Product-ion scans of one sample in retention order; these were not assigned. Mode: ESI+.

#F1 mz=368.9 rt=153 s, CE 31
strong (>30%): 185.2
medium (5-30%): 339.2 341.1 338.1 350.2 352.4 340.0 361.3 360.2 322.3

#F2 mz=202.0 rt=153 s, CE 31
strong (>30%): 159.1
medium (5-30%): 184.1 185.2 183.1 160.2 143.3 142.2 129.0 111.0 156.1

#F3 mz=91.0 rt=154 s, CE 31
strong (>30%): 72.1
medium (5-30%): 73.2 59.2 62.1 91.0

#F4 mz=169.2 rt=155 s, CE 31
strong (>30%): 151.1
medium (5-30%): 150.2

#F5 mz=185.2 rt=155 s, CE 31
strong (>30%): 110.1 167.0
medium (5-30%): 109.1

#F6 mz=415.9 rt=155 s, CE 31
strong (>30%): 399.1 398.2 357.1
medium (5-30%): 356.1 371.2 397.1 339.6 395.5 396.2 372.1

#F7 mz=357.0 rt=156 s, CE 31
strong (>30%): 340.1

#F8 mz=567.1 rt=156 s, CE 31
strong (>30%): 511.6
medium (5-30%): 515.8 333.1 558.2 205.0 177.1
weak (<5%): 507.1

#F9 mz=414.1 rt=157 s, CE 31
strong (>30%): 355.0 397.1 396.1
medium (5-30%): 367.2 328.2 337.2 369.4 368.3 340.0 395.4

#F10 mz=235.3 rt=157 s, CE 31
strong (>30%): 86.1
weak (<5%): 87.2

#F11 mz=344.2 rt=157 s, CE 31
strong (>30%): 327.2

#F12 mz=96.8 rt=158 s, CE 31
strong (>30%): 79.2 68.9 55.2
medium (5-30%): 67.3

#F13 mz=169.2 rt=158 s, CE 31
strong (>30%): 151.1
medium (5-30%): 150.1

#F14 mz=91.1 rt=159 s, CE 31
strong (>30%): 59.0 72.2 73.1
medium (5-30%): 61.4 91.1 74.2
weak (<5%): 62.2

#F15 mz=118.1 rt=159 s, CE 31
strong (>30%): 72.1

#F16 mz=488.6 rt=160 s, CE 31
strong (>30%): 276.1 259.1 479.8
medium (5-30%): 277.2 165.3 447.4 242.1 440.9 156.2 449.3

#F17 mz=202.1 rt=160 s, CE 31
strong (>30%): 156.1
medium (5-30%): 155.1 185.0
weak (<5%): 154.1 184.0

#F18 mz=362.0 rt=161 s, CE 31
strong (>30%): 344.1

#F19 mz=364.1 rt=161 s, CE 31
strong (>30%): 346.1 345.1

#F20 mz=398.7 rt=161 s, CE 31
strong (>30%): 380.1 352.3 354.2 381.1
medium (5-30%): 245.9 353.3 384.9 356.2 307.3 324.2

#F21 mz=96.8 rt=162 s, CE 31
strong (>30%): 69.1
medium (5-30%): 78.9

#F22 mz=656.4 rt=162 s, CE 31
strong (>30%): 644.8
medium (5-30%): 595.5 643.2 623.4 647.4 563.3
weak (<5%): 644.1 636.8 591.1 630.2

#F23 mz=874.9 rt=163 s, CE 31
strong (>30%): 863.0 823.0 823.6 836.5 793.5 830.5 664.1 817.3 853.2
medium (5-30%): 720.8

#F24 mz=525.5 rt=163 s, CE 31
strong (>30%): 483.9 511.5
medium (5-30%): 514.7 245.1 515.7 217.2 476.5 427.2 416.2
weak (<5%): 502.3

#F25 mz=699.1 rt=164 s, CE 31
strong (>30%): 644.9 681.5 656.4
medium (5-30%): 687.5 652.3 569.2 674.0 682.3 664.0 647.6

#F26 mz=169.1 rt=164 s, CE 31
strong (>30%): 151.1 150.2
medium (5-30%): 152.1

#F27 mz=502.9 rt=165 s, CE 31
strong (>30%): 447.5 451.7
medium (5-30%): 177.1 205.1 333.1 483.8 493.9 449.4 452.5
weak (<5%): 178.1

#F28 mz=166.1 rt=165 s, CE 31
strong (>30%): 149.0 120.1 138.1
medium (5-30%): 132.9 123.2 148.2 137.0 134.9 134.0 147.1

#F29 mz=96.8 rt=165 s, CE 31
strong (>30%): 79.2 69.1 55.1
weak (<5%): 67.2

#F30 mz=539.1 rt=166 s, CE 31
strong (>30%): 377.2

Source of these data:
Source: Rattus norvegicus
Mass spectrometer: Thermo Q Exactive Orbitrap
Study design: Study of cerebral metabolite pools in rat brain after acute cocaine injection and after withdrawal following repeated cocaine, compared with controls.
Method: positive mode, reversed phase C18-PFP
Material: brain tissue
Sample: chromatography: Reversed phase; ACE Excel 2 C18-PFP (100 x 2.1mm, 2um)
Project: Cocaine administration and withdrawal
